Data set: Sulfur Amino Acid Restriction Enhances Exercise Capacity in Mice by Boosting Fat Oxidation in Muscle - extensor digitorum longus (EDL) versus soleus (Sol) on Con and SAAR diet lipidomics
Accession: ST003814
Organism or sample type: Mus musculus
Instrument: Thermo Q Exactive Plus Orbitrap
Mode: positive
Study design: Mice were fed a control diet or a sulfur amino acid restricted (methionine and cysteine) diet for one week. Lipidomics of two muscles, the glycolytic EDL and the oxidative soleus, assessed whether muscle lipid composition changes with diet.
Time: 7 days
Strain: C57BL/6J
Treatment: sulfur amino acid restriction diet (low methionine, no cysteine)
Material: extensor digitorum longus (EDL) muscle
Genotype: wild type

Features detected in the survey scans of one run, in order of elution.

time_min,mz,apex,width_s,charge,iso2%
14.43,650.644,5.8e5,12,1,-
14.43,866.645,3.8e5,12,-,-
14.45,768.588,1.9e6,17,1,-
14.45,728.603,7.3e5,15,1,-
14.45,749.184,3.6e5,12,1,-
14.45,783.636,3.3e5,15,-,-
14.45,436.268,3.0e5,15,1,-
14.45,508.282,2.8e5,10,-,-
14.45,801.726,2.7e5,10,-,-
14.45,445.367,2.7e5,17,1,-
14.48,818.605,2.2e6,12,1,14
14.48,607.390,8.5e5,10,1,-
14.48,774.706,5.2e5,14,1,-
14.48,561.560,5.1e5,12,1,-
14.48,821.615,4.6e5,8,-,-
14.48,717.613,4.2e5,12,1,-
14.48,746.570,4.1e5,12,-,-
14.48,759.907,3.4e5,7,-,-
14.48,618.545,3.0e5,7,-,-
14.50,563.575,1.5e6,8,1,10
14.50,866.567,9.9e5,12,1,23
14.50,607.508,8.1e5,12,1,-
14.50,552.404,7.9e5,10,1,-
14.50,754.538,7.1e5,12,1,-
14.50,658.596,6.8e5,11,-,-
14.50,667.612,5.9e5,14,1,-
14.50,730.538,4.7e5,14,1,-
14.50,385.273,4.5e5,12,-,-
14.50,642.305,4.3e5,14,-,-
14.50,814.571,4.1e5,15,-,-
14.50,802.739,3.9e5,11,1,-
14.50,776.616,3.8e5,8,1,-
14.50,505.472,3.8e5,8,-,-
14.50,404.315,3.8e5,8,-,-
14.50,266.284,3.6e5,12,1,-
14.50,772.728,3.6e5,12,-,-
14.50,437.434,3.5e5,7,-,-
14.50,364.260,3.5e5,12,-,-
14.50,747.878,3.3e5,12,-,-
14.50,789.726,3.0e5,15,-,-
14.50,773.732,2.8e5,8,-,-
14.52,798.599,1.8e6,17,1,13
14.52,531.407,1.7e6,12,1,-
14.52,440.349,1.3e6,7,1,-
14.52,698.263,1.2e6,8,1,-
14.52,392.287,1.2e6,14,-,-
14.52,865.641,9.6e5,14,-,-
14.52,396.383,9.6e5,8,1,-
14.52,517.472,9.5e5,8,1,-
14.52,339.344,6.9e5,14,-,-
14.52,723.600,6.6e5,14,1,-
14.52,491.456,5.1e5,6,1,-
14.52,770.606,5.0e5,11,1,-
14.52,702.649,4.2e5,21,1,-
14.52,444.419,3.8e5,10,1,-
14.52,463.425,3.5e5,7,-,-
14.52,552.571,3.3e5,10,-,-
14.52,458.362,3.2e5,8,-,-
14.52,729.650,3.2e5,18,-,-
14.52,637.623,3.1e5,15,-,-
14.52,279.158,2.9e5,12,-,-
14.52,707.605,2.8e5,12,-,-
14.52,452.453,2.7e5,10,-,-
14.55,804.553,7.5e5,18,1,-
14.55,425.377,4.6e5,12,1,-
14.55,413.265,3.9e5,8,-,-
14.55,663.453,3.5e5,14,-,-
14.55,893.656,2.7e5,14,-,-
14.57,804.589,1.7e6,17,1,-
14.57,834.841,4.2e5,10,-,-
14.57,759.412,3.2e5,8,-,-
14.57,566.586,2.7e5,10,-,-
14.59,833.824,1.0e6,7,-,-
14.59,835.362,8.3e5,12,1,27
14.59,872.556,5.3e5,15,1,-
14.59,702.533,4.9e5,14,-,-
14.59,785.890,3.9e5,10,-,-
14.59,787.296,3.6e5,12,1,-
14.59,468.477,3.4e5,14,1,-
14.62,538.519,9.2e5,11,1,-
14.62,520.508,6.5e5,11,1,-
14.62,951.714,5.4e5,15,-,-
14.62,822.095,4.8e5,10,-,-
14.62,787.305,4.5e5,11,1,-
14.62,892.655,4.0e5,24,-,-
14.62,845.587,3.5e5,7,2,-
14.62,411.361,3.2e5,17,-,-
14.64,451.450,6.6e5,26,-,-
14.64,796.524,6.0e5,14,1,-
14.64,811.333,3.4e5,17,1,-
14.66,780.553,4.5e5,15,1,-
14.66,809.652,3.8e5,21,-,-
14.66,834.326,2.7e5,14,1,-
14.68,833.836,1.1e6,15,1,19
14.68,952.718,4.0e5,12,-,-
14.68,785.900,3.9e5,22,1,-
14.71,726.543,2.5e6,15,1,12
14.71,814.611,6.6e5,15,-,-
14.71,809.864,3.7e5,19,1,-
14.71,772.526,3.0e5,14,-,-
14.73,720.590,2.3e6,18,1,16
14.73,835.378,5.6e5,14,1,27
14.75,787.312,2.9e5,14,1,-
14.78,445.367,1.0e6,10,1,-
14.78,842.567,8.2e5,15,1,20
14.78,647.458,8.1e5,10,1,-
14.78,426.336,6.3e5,11,1,-
14.78,806.604,3.2e5,17,-,-
14.78,868.653,3.0e5,6,1,-
14.80,764.549,4.0e5,19,1,-
14.82,815.537,1.8e6,24,-,-
14.82,820.584,1.3e6,11,-,-
14.82,651.505,6.9e5,14,-,-
14.82,652.511,5.0e5,14,1,-
14.82,482.493,3.5e5,30,1,-
14.85,791.845,7.4e5,11,1,13
14.85,556.493,6.8e5,12,1,-
14.85,465.466,5.9e5,33,1,-
14.85,580.602,5.4e5,11,1,-
14.85,935.737,5.3e5,17,-,-
14.85,891.657,3.7e5,22,-,-
14.87,909.668,1.8e6,15,1,14
14.87,495.404,1.4e6,10,1,-
14.87,796.563,1.3e6,15,1,-
14.87,546.524,1.2e6,14,1,-
14.87,879.657,5.8e5,17,1,-
14.87,651.510,5.0e5,22,-,-
14.87,772.585,3.1e5,14,1,-
14.89,865.642,8.5e5,15,1,-
14.89,793.269,7.5e5,12,1,16
14.92,564.534,2.1e6,14,1,9
14.92,934.733,9.4e5,17,-,-
14.92,439.251,9.0e5,11,-,-
14.92,680.479,5.8e5,12,1,-
14.92,708.511,4.3e5,11,1,-
14.92,800.557,3.1e5,12,-,-
14.92,563.575,3.0e5,11,1,-
14.94,624.417,1.1e6,10,1,-
14.94,694.495,9.0e5,10,1,-
14.94,251.081,8.8e5,10,1,-
14.94,791.834,5.0e5,8,1,-
14.94,627.534,5.0e5,12,1,-
14.94,639.374,4.5e5,10,1,-
14.94,351.206,4.1e5,10,1,-
14.94,778.576,3.6e5,11,-,-
14.94,467.409,3.0e5,12,-,-
14.96,475.377,5.5e5,14,1,-
14.96,676.527,5.5e5,17,1,-
14.96,748.593,4.1e5,10,1,-
14.96,706.495,2.8e5,11,1,-
14.98,625.576,6.8e5,14,1,-
14.98,816.540,5.6e5,18,-,-
15.01,732.554,6.5e5,21,1,-
15.01,584.561,5.7e5,14,1,-
15.01,545.456,5.0e5,11,1,-
15.01,910.733,3.2e5,21,1,-
15.01,868.584,3.0e5,14,-,-
15.03,540.462,2.1e6,10,1,8
15.03,772.626,1.6e6,21,1,13
15.03,802.596,9.0e5,8,1,16
15.03,738.543,3.7e5,15,1,-
15.03,869.587,2.9e5,10,-,-
15.03,732.590,2.8e5,14,1,-
15.03,823.603,2.7e5,10,-,-
15.05,770.605,1.3e6,17,1,-
15.05,960.749,1.1e6,21,1,-
15.05,784.585,9.1e5,14,1,-
15.05,630.509,7.4e5,10,1,-
15.05,754.618,3.5e5,12,1,-
15.05,674.289,3.0e5,11,-,-
15.05,822.599,2.9e5,18,-,-
15.08,552.535,1.7e6,10,1,9
15.08,534.524,9.4e5,10,1,-
15.08,487.306,5.9e5,22,1,-
15.08,636.640,4.4e5,11,1,-
15.08,559.517,3.7e5,11,1,-
15.08,608.633,3.1e5,18,-,-
15.08,547.399,3.0e5,14,-,-
15.10,582.509,2.4e6,15,1,-
15.10,764.559,1.3e6,14,1,-
15.10,647.458,1.1e6,10,1,-
15.10,858.597,8.7e5,17,1,-
15.10,510.394,5.0e5,11,1,-
15.10,724.524,4.9e5,11,1,-
15.10,624.640,4.0e5,14,1,-
15.12,794.603,1.5e6,11,-,-
15.12,479.409,8.4e5,10,1,-
15.12,816.550,8.3e5,25,1,-
15.12,791.343,5.9e5,14,1,-
15.12,870.596,4.1e5,10,1,-
15.12,561.451,4.0e5,10,-,-
15.12,666.599,3.3e5,18,-,-
15.12,705.562,2.8e5,12,-,-
15.15,846.668,4.2e5,14,-,-
15.15,384.325,4.1e5,42,-,-
15.15,787.913,3.5e5,15,1,-
15.15,986.884,2.7e5,36,-,-
15.17,662.571,1.4e6,10,1,-
15.17,636.555,1.4e6,11,1,-
15.17,585.448,5.6e5,10,1,-
